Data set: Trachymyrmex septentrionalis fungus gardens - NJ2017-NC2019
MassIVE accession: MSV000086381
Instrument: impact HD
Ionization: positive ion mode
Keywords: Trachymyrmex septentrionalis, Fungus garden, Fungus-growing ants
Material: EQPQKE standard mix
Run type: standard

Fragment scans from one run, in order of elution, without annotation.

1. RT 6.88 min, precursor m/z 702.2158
223.045 | 42.7
225.025 | 16.8
284.996 | 27.7
299.049 | 44.0
355.060 | 100.0
356.061 | 34.1
357.059 | 20.4
359.019 | 43.8
371.092 | 25.2
429.082 | 23.6

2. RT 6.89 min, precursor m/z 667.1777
149.019 | 19.8
167.031 | 21.7
225.025 | 26.7
239.078 | 28.2
341.007 | 30.5
355.061 | 29.2
359.019 | 100.0
360.020 | 32.3
361.017 | 20.4
429.083 | 26.2

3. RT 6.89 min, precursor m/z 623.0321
393.964 | 15.4
413.970 | 10.2
415.965 | 11.5
455.983 | 15.6
475.990 | 17.9
477.985 | 30.7
540.003 | 79.2
541.006 | 10.1
558.015 | 25.5
623.031 | 100.0

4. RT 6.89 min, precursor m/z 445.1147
73.009 | 24.0
147.039 | 23.8
149.018 | 57.0
167.031 | 57.4
225.024 | 60.2
341.007 | 38.6
342.991 | 26.2
359.019 | 100.0
360.019 | 41.8
361.016 | 24.6

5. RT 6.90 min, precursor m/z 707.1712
223.045 | 3.9
284.996 | 2.6
299.050 | 4.0
301.047 | 3.1
355.060 | 6.2
356.061 | 5.2
357.058 | 8.4
359.020 | 2.9
361.017 | 3.8
707.170 | 100.0

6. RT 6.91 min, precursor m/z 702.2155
223.045 | 41.3
225.025 | 17.0
284.996 | 27.1
299.049 | 43.7
355.060 | 100.0
356.061 | 34.8
357.059 | 19.4
359.019 | 43.9
371.092 | 26.0
429.082 | 25.0

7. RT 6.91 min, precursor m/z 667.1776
149.018 | 18.5
167.031 | 19.9
225.025 | 26.9
239.078 | 25.4
284.996 | 19.8
341.007 | 31.3
355.060 | 27.8
359.019 | 100.0
360.019 | 30.2
429.082 | 24.5

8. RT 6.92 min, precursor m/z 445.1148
73.009 | 26.2
147.039 | 24.3
149.019 | 63.2
167.031 | 61.4
225.024 | 62.7
341.007 | 40.1
342.989 | 26.5
359.019 | 100.0
360.019 | 37.8
361.016 | 24.0

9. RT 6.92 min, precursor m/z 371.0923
73.009 | 26.5
167.032 | 10.0
266.983 | 41.3
268.963 | 29.1
281.036 | 12.4
283.018 | 13.0
284.996 | 100.0
285.996 | 22.3
286.993 | 15.0
299.049 | 37.0

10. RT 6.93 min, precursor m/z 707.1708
223.045 | 3.9
284.996 | 2.4
299.049 | 3.9
301.047 | 2.8
355.060 | 5.6
356.060 | 4.8
357.058 | 7.6
359.019 | 2.6
361.017 | 3.1
707.171 | 100.0

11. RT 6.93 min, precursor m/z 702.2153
223.045 | 41.0
225.025 | 16.1
284.996 | 28.9
299.049 | 44.7
355.060 | 100.0
356.061 | 34.0
357.058 | 18.6
359.019 | 42.3
371.092 | 24.4
429.082 | 22.8

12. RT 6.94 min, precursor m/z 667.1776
149.018 | 19.8
167.031 | 21.3
225.024 | 29.1
239.077 | 25.1
284.996 | 20.5
341.007 | 29.4
355.060 | 27.8
359.019 | 100.0
360.019 | 31.7
429.082 | 24.4

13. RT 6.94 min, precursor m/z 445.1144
73.009 | 32.0
147.039 | 24.4
149.018 | 66.5
167.031 | 55.8
225.024 | 62.5
341.007 | 40.7
342.989 | 28.6
359.018 | 100.0
360.019 | 35.0
361.018 | 18.5

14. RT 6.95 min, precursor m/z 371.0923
73.009 | 24.8
266.983 | 45.3
268.964 | 28.8
281.036 | 11.6
284.996 | 100.0
285.997 | 26.2
286.993 | 13.2
299.049 | 47.5
303.006 | 11.6
355.062 | 12.4

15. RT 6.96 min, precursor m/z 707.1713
223.045 | 4.3
284.996 | 2.6
299.049 | 3.6
301.047 | 3.3
355.060 | 5.8
356.061 | 5.0
357.059 | 8.1
359.020 | 2.9
361.017 | 3.9
707.171 | 100.0

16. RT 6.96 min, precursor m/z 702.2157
223.045 | 42.5
225.025 | 18.4
284.996 | 29.0
299.049 | 48.7
355.060 | 100.0
356.061 | 34.6
357.058 | 19.8
359.019 | 43.1
371.092 | 23.3
429.082 | 22.7

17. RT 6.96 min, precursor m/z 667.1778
149.019 | 20.8
167.031 | 21.5
225.025 | 27.6
239.077 | 29.8
284.996 | 21.2
341.008 | 29.5
355.060 | 26.6
359.019 | 100.0
360.020 | 29.8
429.082 | 21.1

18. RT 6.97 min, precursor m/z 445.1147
73.009 | 36.4
147.039 | 27.2
149.019 | 79.9
167.031 | 79.0
225.025 | 59.3
341.009 | 35.6
342.990 | 22.9
359.018 | 100.0
360.018 | 34.3
361.017 | 20.0

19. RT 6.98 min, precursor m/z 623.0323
331.943 | 11.4
393.964 | 19.5
413.970 | 13.9
415.966 | 11.6
455.983 | 17.7
475.990 | 18.0
477.985 | 34.7
540.004 | 89.6
558.016 | 29.8
623.032 | 100.0

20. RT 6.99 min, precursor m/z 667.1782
149.019 | 25.0
167.032 | 32.0
225.025 | 33.3
239.076 | 35.3
284.997 | 26.0
299.048 | 26.6
341.007 | 31.1
355.061 | 33.9
359.018 | 100.0
360.021 | 26.7

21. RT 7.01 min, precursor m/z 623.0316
331.942 | 10.1
393.962 | 20.3
413.970 | 13.8
415.965 | 12.9
455.982 | 16.0
475.989 | 18.2
477.985 | 32.7
540.004 | 82.5
558.016 | 27.5
623.031 | 100.0

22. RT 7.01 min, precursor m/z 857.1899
223.044 | 5.1
225.042 | 2.2
284.994 | 2.1
299.053 | 5.6
300.053 | 3.8
355.064 | 4.7
356.060 | 4.8
357.056 | 4.0
359.016 | 2.7
857.189 | 100.0

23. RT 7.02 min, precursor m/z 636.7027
324.352 | 16.2
325.354 | 4.7
352.385 | 14.7
353.388 | 4.7
618.687 | 4.5
619.680 | 1.7
633.155 | 1.5
634.160 | 2.3
635.147 | 9.4
636.703 | 100.0

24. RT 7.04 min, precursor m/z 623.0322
393.964 | 18.4
413.969 | 11.5
415.966 | 11.3
455.982 | 16.6
475.989 | 17.9
477.985 | 35.2
540.004 | 86.8
558.015 | 29.0
620.705 | 10.1
623.032 | 100.0

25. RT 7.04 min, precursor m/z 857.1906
223.045 | 2.9
299.052 | 2.5
355.059 | 5.8
356.060 | 5.6
357.061 | 5.2
359.017 | 2.6
430.086 | 2.7
431.079 | 4.1
855.216 | 5.4
857.191 | 100.0

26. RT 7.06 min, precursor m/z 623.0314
393.962 | 18.4
413.971 | 10.9
415.966 | 13.3
455.982 | 17.6
475.989 | 19.9
477.984 | 34.6
540.003 | 86.7
541.007 | 10.2
558.016 | 28.5
623.032 | 100.0

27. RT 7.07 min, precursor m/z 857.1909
167.029 | 2.2
190.879 | 2.0
355.057 | 5.4
356.060 | 2.4
357.056 | 3.4
359.017 | 2.4
431.085 | 2.6
855.234 | 7.6
857.191 | 100.0

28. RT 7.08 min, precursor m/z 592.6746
149.016 | 3.3
167.032 | 4.3
225.024 | 4.9
239.077 | 4.1
281.036 | 4.3
284.993 | 4.0
299.049 | 18.0
300.051 | 3.2
355.061 | 17.8
592.674 | 100.0

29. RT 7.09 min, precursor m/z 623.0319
393.963 | 20.6
413.971 | 12.4
415.966 | 12.3
455.982 | 17.2
475.989 | 20.0
477.985 | 32.8
540.004 | 87.4
541.005 | 10.6
558.015 | 28.4
623.031 | 100.0

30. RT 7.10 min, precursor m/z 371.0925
73.009 | 25.6
266.983 | 46.0
267.982 | 13.0
268.964 | 23.5
281.038 | 14.0
283.017 | 20.0
284.996 | 100.0
285.997 | 28.6
286.993 | 15.8
299.049 | 42.8

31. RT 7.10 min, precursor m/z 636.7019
324.351 | 14.7
325.357 | 3.5
328.346 | 2.2
352.386 | 15.3
353.386 | 5.6
355.062 | 2.1
618.692 | 5.8
634.146 | 5.9
635.146 | 3.6
636.702 | 100.0

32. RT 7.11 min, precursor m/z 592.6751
223.045 | 11.4
225.024 | 13.1
239.077 | 9.2
281.039 | 7.4
284.997 | 14.1
299.049 | 38.5
300.052 | 5.8
355.061 | 28.7
356.060 | 7.7
592.675 | 100.0

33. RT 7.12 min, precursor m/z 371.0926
73.009 | 37.9
149.020 | 11.7
266.986 | 49.3
268.964 | 27.4
281.036 | 13.3
284.997 | 100.0
285.997 | 18.8
286.991 | 12.7
299.048 | 40.0
355.060 | 14.5

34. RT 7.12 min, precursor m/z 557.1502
223.050 | 3.4
225.026 | 4.9
227.023 | 3.1
283.245 | 3.1
284.994 | 3.4
286.989 | 3.1
299.053 | 3.7
301.043 | 5.9
358.057 | 3.1
557.148 | 100.0

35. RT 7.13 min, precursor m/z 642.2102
223.045 | 20.9
237.062 | 75.5
238.062 | 20.3
284.996 | 32.3
299.049 | 46.8
355.060 | 100.0
356.061 | 32.9
357.058 | 19.4
359.020 | 23.4
371.091 | 16.1

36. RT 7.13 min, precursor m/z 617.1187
331.943 | 7.7
357.060 | 8.0
393.963 | 13.3
413.972 | 8.7
455.983 | 11.8
475.989 | 11.5
477.984 | 21.6
540.004 | 52.4
558.016 | 14.9
617.119 | 100.0

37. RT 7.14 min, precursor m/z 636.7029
223.044 | 3.8
237.063 | 5.4
324.352 | 17.1
325.354 | 3.0
352.385 | 17.1
353.391 | 3.6
355.063 | 9.8
380.420 | 3.3
618.695 | 5.7
636.703 | 100.0

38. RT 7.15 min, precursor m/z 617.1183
223.045 | 9.7
301.048 | 10.7
357.058 | 9.1
393.963 | 13.9
413.971 | 8.6
475.990 | 14.3
477.986 | 22.1
540.003 | 54.9
558.014 | 17.4
617.119 | 100.0

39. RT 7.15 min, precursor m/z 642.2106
223.046 | 18.3
237.062 | 83.4
238.063 | 22.8
284.995 | 39.3
299.049 | 53.5
355.061 | 100.0
356.060 | 35.3
357.058 | 16.7
359.019 | 27.1
371.092 | 16.9

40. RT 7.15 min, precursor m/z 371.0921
73.009 | 26.7
266.984 | 54.0
268.963 | 26.0
283.015 | 14.3
284.995 | 100.0
285.995 | 23.1
286.991 | 13.9
299.050 | 42.2
300.048 | 13.8
303.008 | 17.3

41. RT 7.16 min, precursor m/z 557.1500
223.042 | 4.7
225.027 | 5.7
226.028 | 6.8
284.993 | 8.6
286.998 | 4.6
299.048 | 4.5
301.049 | 7.8
355.061 | 5.7
357.053 | 4.7
557.152 | 100.0

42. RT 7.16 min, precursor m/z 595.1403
223.044 | 28.8
225.025 | 29.4
239.077 | 13.7
281.038 | 20.9
284.996 | 25.5
299.049 | 71.4
300.050 | 17.9
355.060 | 59.2
356.062 | 17.7
592.674 | 100.0

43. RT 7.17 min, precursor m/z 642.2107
223.045 | 28.8
237.062 | 82.4
238.063 | 19.5
284.996 | 35.6
299.048 | 52.6
355.061 | 100.0
356.060 | 30.7
357.058 | 22.4
359.019 | 23.8
371.092 | 16.6

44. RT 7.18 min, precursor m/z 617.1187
223.045 | 9.8
299.049 | 9.7
301.046 | 9.0
393.964 | 11.3
413.971 | 8.7
475.989 | 8.9
477.986 | 23.4
540.003 | 50.6
558.014 | 15.8
617.118 | 100.0

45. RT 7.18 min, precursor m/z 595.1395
223.045 | 27.5
225.024 | 24.4
281.036 | 21.6
284.996 | 24.3
285.996 | 9.2
299.049 | 75.0
300.050 | 18.7
355.060 | 42.8
356.061 | 17.9
592.675 | 100.0

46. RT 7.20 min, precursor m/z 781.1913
223.044 | 6.8
299.050 | 8.8
301.046 | 5.5
355.060 | 14.9
356.060 | 11.0
357.059 | 14.3
359.019 | 5.9
361.017 | 5.6
373.090 | 5.0
781.190 | 100.0

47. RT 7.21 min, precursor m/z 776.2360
223.045 | 31.7
284.996 | 21.9
299.049 | 46.6
341.007 | 12.1
355.060 | 100.0
356.061 | 35.9
357.059 | 21.4
359.019 | 35.7
371.092 | 33.0
429.082 | 23.2

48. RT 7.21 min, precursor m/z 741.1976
149.018 | 29.9
167.031 | 29.9
225.024 | 22.8
239.077 | 28.2
281.037 | 30.1
299.048 | 100.0
300.049 | 25.8
355.060 | 22.6
359.019 | 54.4
415.029 | 27.9

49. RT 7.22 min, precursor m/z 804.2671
239.077 | 22.5
299.048 | 56.1
355.060 | 38.4
359.020 | 42.7
359.046 | 52.6
467.096 | 80.7
468.099 | 37.1
541.118 | 100.0
542.120 | 43.7
543.115 | 33.2

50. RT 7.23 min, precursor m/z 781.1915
223.045 | 6.7
299.049 | 8.0
300.049 | 4.4
301.047 | 5.2
355.060 | 13.7
356.061 | 11.6
357.059 | 14.3
359.019 | 5.5
361.017 | 5.7
781.190 | 100.0

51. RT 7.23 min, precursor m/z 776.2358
223.045 | 31.2
281.037 | 14.3
284.996 | 23.1
299.049 | 44.3
355.060 | 100.0
356.061 | 35.4
357.058 | 20.7
359.019 | 39.0
371.092 | 32.7
429.082 | 23.9

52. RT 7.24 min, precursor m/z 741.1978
149.018 | 29.6
167.031 | 29.4
225.025 | 22.5
239.078 | 28.8
281.037 | 32.4
299.049 | 100.0
300.050 | 27.7
355.060 | 20.9
359.019 | 53.0
415.029 | 26.3

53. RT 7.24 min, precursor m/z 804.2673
299.049 | 72.9
300.050 | 37.1
355.061 | 32.4
359.019 | 46.7
359.047 | 47.7
467.096 | 54.3
468.099 | 33.0
541.118 | 100.0
542.118 | 45.3
543.120 | 29.4

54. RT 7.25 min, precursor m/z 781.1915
223.045 | 5.9
299.049 | 8.2
300.050 | 4.7
301.047 | 5.2
355.060 | 14.3
356.061 | 11.1
357.059 | 14.6
359.019 | 5.6
361.017 | 5.6
781.191 | 100.0

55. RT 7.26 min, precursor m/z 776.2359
223.045 | 30.7
281.037 | 13.7
284.996 | 22.1
299.049 | 43.4
355.060 | 100.0
356.061 | 35.3
357.058 | 19.6
359.019 | 37.7
371.092 | 31.6
429.082 | 22.8

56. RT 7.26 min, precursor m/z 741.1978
149.019 | 29.1
167.031 | 27.2
225.024 | 20.2
239.078 | 28.0
281.037 | 34.3
299.049 | 100.0
300.050 | 26.9
355.060 | 21.3
359.019 | 52.3
415.030 | 27.6

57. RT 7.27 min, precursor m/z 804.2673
225.025 | 31.2
239.077 | 36.2
299.048 | 79.2
300.050 | 38.2
355.061 | 43.4
359.023 | 55.7
359.044 | 60.8
467.097 | 64.6
541.118 | 100.0
542.119 | 45.7

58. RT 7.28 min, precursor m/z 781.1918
223.045 | 6.7
284.996 | 4.4
299.049 | 7.7
301.047 | 5.2
355.060 | 13.5
356.061 | 10.5
357.058 | 14.4
359.019 | 5.3
361.018 | 5.4
781.191 | 100.0

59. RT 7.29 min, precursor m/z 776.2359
223.045 | 30.5
281.037 | 13.9
284.996 | 22.2
299.049 | 42.9
355.060 | 100.0
356.061 | 35.0
357.059 | 20.6
359.019 | 36.1
371.092 | 31.9
429.083 | 22.8

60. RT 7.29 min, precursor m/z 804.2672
167.031 | 42.7
239.077 | 47.9
299.048 | 90.3
300.050 | 49.6
355.059 | 44.4
359.021 | 63.1
359.045 | 63.8
467.098 | 55.6
541.118 | 100.0
542.118 | 44.8

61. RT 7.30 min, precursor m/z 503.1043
147.039 | 19.8
149.018 | 38.6
167.031 | 32.8
221.064 | 14.9
239.077 | 16.1
281.036 | 28.6
299.048 | 100.0
300.049 | 16.3
301.045 | 15.3
344.966 | 12.9

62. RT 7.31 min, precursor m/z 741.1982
149.018 | 31.7
167.031 | 29.5
225.025 | 21.5
239.078 | 27.8
281.037 | 36.7
299.049 | 100.0
300.050 | 26.4
355.060 | 19.9
359.019 | 51.7
415.030 | 25.5

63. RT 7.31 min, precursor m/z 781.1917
223.045 | 5.6
284.996 | 4.4
299.049 | 7.7
301.047 | 5.0
355.060 | 13.3
356.061 | 10.2
357.059 | 13.8
359.019 | 5.3
361.017 | 5.3
781.191 | 100.0

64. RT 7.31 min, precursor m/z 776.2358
223.045 | 30.2
281.037 | 13.7
284.996 | 22.5
299.049 | 44.8
355.060 | 100.0
356.061 | 34.4
357.058 | 21.0
359.019 | 39.3
371.092 | 30.0
429.082 | 23.4

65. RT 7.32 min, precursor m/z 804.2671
167.032 | 39.6
239.078 | 38.5
299.048 | 92.3
355.060 | 47.2
359.020 | 40.0
359.046 | 55.8
467.098 | 59.7
541.118 | 100.0
542.118 | 36.6
543.119 | 35.1

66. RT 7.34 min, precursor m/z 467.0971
167.031 | 1.1
225.026 | 1.6
226.026 | 1.3
227.024 | 1.4
230.228 | 1.7
283.037 | 1.1
299.046 | 1.3
301.045 | 1.9
465.231 | 1.1
467.097 | 100.0

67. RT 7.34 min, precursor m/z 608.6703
296.318 | 21.7
297.321 | 3.5
300.313 | 2.3
352.384 | 17.5
353.387 | 4.6
356.382 | 2.3
590.663 | 5.1
591.659 | 3.4
606.661 | 3.0
608.669 | 100.0

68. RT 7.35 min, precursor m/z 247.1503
83.025 | 7.0
107.029 | 15.0
124.057 | 100.0
125.056 | 6.5
148.060 | 34.3
165.091 | 7.0
189.090 | 4.0

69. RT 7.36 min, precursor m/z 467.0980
223.046 | 2.1
227.023 | 2.1
230.230 | 2.2
299.048 | 3.2
301.044 | 2.5
361.017 | 1.9
465.230 | 2.3
467.096 | 100.0

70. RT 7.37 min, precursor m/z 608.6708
296.318 | 21.8
297.322 | 3.7
300.313 | 1.6
352.384 | 19.8
353.387 | 4.8
356.378 | 2.0
590.657 | 6.3
591.666 | 3.2
606.655 | 4.1
608.670 | 100.0

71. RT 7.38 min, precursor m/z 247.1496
83.023 | 5.3
107.027 | 12.1
124.057 | 100.0
125.061 | 3.6
148.060 | 17.3
165.089 | 12.3
189.091 | 5.3

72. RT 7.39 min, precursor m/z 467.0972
212.222 | 2.4
223.044 | 2.5
225.029 | 5.6
230.234 | 2.5
299.045 | 5.3
301.049 | 4.2
465.235 | 4.2
467.096 | 100.0

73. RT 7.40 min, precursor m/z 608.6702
296.318 | 18.2
297.320 | 3.6
300.314 | 1.5
352.384 | 17.5
353.388 | 4.4
356.381 | 1.7
590.661 | 5.9
591.664 | 3.1
606.657 | 3.0
608.670 | 100.0

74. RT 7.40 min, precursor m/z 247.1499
80.912 | 5.5
83.025 | 4.7
107.029 | 15.4
124.058 | 100.0
125.062 | 4.6
148.061 | 46.2
149.063 | 6.0
165.089 | 14.8

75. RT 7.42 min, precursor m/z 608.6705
296.319 | 20.6
297.321 | 4.7
300.314 | 2.3
352.384 | 16.0
353.386 | 5.9
356.374 | 2.3
590.659 | 6.1
591.662 | 2.9
606.656 | 4.9
608.670 | 100.0

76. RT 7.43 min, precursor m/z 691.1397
223.044 | 4.0
225.041 | 2.7
299.048 | 4.2
300.049 | 2.2
301.048 | 3.9
355.063 | 2.8
356.061 | 2.1
357.059 | 5.0
361.017 | 1.8
691.139 | 100.0

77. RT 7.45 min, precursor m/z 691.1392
223.044 | 4.9
224.045 | 1.9
225.041 | 2.5
299.050 | 5.2
300.050 | 3.8
301.047 | 3.2
355.062 | 3.8
356.063 | 3.3
357.057 | 5.4
691.139 | 100.0

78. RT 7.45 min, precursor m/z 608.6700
296.319 | 17.4
297.322 | 4.2
300.314 | 2.4
352.385 | 22.5
353.390 | 5.2
356.378 | 2.3
590.660 | 6.0
591.659 | 3.9
606.661 | 3.8
608.670 | 100.0

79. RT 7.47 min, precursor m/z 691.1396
223.045 | 4.9
224.046 | 2.2
225.039 | 2.9
299.049 | 4.6
300.050 | 2.8
301.049 | 3.9
355.061 | 3.5
356.061 | 3.8
357.059 | 6.2
691.139 | 100.0

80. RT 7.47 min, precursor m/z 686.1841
223.045 | 70.8
225.026 | 31.3
281.037 | 20.4
284.996 | 18.9
299.049 | 80.4
300.049 | 21.3
355.060 | 100.0
356.061 | 32.9
371.091 | 17.7
429.082 | 19.8

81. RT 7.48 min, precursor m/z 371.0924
149.017 | 14.1
266.984 | 56.5
267.984 | 12.0
268.965 | 32.9
283.016 | 14.9
284.996 | 100.0
285.996 | 18.4
286.995 | 14.0
299.050 | 42.4
368.417 | 13.2

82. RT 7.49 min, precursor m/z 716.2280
223.045 | 24.4
237.062 | 94.4
238.062 | 18.5
284.995 | 27.6
299.048 | 40.5
355.059 | 100.0
356.059 | 39.1
359.019 | 51.0
371.092 | 24.4
429.083 | 32.4

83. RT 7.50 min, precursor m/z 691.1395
223.044 | 3.9
224.046 | 2.2
225.039 | 2.5
299.050 | 4.7
300.049 | 2.9
301.047 | 3.4
355.060 | 3.8
356.061 | 4.3
357.058 | 6.0
691.139 | 100.0

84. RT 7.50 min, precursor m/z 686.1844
223.045 | 87.7
225.025 | 41.4
281.037 | 25.9
284.996 | 25.6
299.049 | 95.6
300.049 | 23.6
355.060 | 100.0
356.061 | 35.7
357.058 | 20.2
429.082 | 19.4

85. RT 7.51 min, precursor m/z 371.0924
73.009 | 21.9
266.984 | 40.0
268.963 | 34.2
281.038 | 13.2
283.017 | 16.8
284.996 | 100.0
285.996 | 24.3
286.993 | 14.0
299.048 | 40.1
303.008 | 13.9

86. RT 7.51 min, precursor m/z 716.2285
223.046 | 17.5
237.062 | 75.5
284.995 | 25.5
299.049 | 39.6
355.060 | 100.0
356.061 | 32.6
357.059 | 19.0
359.020 | 52.0
371.092 | 23.5
429.082 | 33.7

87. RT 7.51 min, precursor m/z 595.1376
73.008 | 16.9
147.039 | 8.4
149.018 | 28.4
167.031 | 28.7
239.076 | 5.2
284.995 | 5.7
299.049 | 9.0
400.977 | 5.7
418.990 | 12.3
592.675 | 100.0

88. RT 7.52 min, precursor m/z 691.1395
223.045 | 4.8
224.045 | 2.5
225.040 | 3.1
299.049 | 4.9
300.050 | 2.9
301.046 | 3.9
355.061 | 4.6
356.063 | 3.5
357.059 | 5.6
691.139 | 100.0

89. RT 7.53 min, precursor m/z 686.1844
223.045 | 84.8
225.025 | 35.4
281.036 | 20.2
284.996 | 24.8
299.049 | 92.7
300.049 | 28.6
355.060 | 100.0
356.061 | 35.2
357.057 | 21.4
371.091 | 20.0

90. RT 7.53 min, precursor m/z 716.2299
237.061 | 87.9
284.995 | 30.5
299.049 | 39.7
355.060 | 100.0
356.061 | 32.1
357.059 | 19.8
359.019 | 51.6
360.020 | 19.6
371.092 | 24.1
429.081 | 28.5

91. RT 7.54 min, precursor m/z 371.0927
149.018 | 14.9
266.984 | 54.8
267.983 | 13.7
268.963 | 30.3
281.038 | 15.5
283.017 | 13.9
284.996 | 100.0
285.995 | 26.6
286.993 | 17.0
299.048 | 46.2

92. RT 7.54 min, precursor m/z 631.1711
223.044 | 12.1
284.996 | 7.4
286.993 | 5.7
299.049 | 9.9
300.051 | 7.1
301.047 | 11.0
355.060 | 10.5
356.061 | 12.1
357.061 | 10.1
631.170 | 100.0

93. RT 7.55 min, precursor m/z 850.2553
223.045 | 20.5
284.996 | 17.3
299.049 | 34.6
355.060 | 100.0
356.061 | 33.9
357.058 | 19.3
359.019 | 32.7
371.092 | 37.1
372.093 | 13.0
429.083 | 24.3

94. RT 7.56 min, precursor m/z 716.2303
223.045 | 21.8
237.061 | 86.4
238.063 | 20.3
284.996 | 28.4
299.049 | 42.3
355.061 | 100.0
356.060 | 33.9
359.019 | 59.1
371.092 | 27.3
429.083 | 33.7

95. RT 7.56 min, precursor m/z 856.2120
299.050 | 11.6
301.047 | 9.0
355.061 | 22.6
356.061 | 22.2
357.058 | 30.0
358.059 | 12.9
359.020 | 9.4
361.018 | 11.0
373.090 | 9.1
856.212 | 100.0

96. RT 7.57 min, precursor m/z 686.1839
223.044 | 77.7
225.025 | 24.8
281.039 | 33.0
284.994 | 29.7
299.051 | 89.4
301.047 | 21.6
355.059 | 100.0
356.062 | 35.6
371.093 | 22.5
429.083 | 25.5

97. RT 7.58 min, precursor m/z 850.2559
223.045 | 21.5
284.996 | 17.5
299.049 | 33.5
355.060 | 100.0
356.061 | 35.4
357.058 | 19.5
359.019 | 33.3
371.092 | 33.8
372.093 | 11.6
429.082 | 22.6

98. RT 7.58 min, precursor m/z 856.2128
299.050 | 10.4
301.047 | 8.5
355.060 | 24.5
356.061 | 20.4
357.059 | 29.8
358.058 | 11.7
359.019 | 8.6
361.017 | 9.4
373.090 | 9.2
856.212 | 100.0

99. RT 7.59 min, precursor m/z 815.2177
167.031 | 21.9
239.077 | 44.9
284.996 | 21.2
299.049 | 59.0
300.050 | 16.7
355.060 | 100.0
356.061 | 32.1
357.059 | 17.3
359.019 | 25.8
415.030 | 17.2

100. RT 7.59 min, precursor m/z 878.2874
239.078 | 19.9
299.049 | 16.9
355.060 | 43.5
356.060 | 23.9
359.047 | 29.1
433.070 | 27.9
467.097 | 38.5
541.118 | 100.0
542.120 | 53.3
543.117 | 34.8
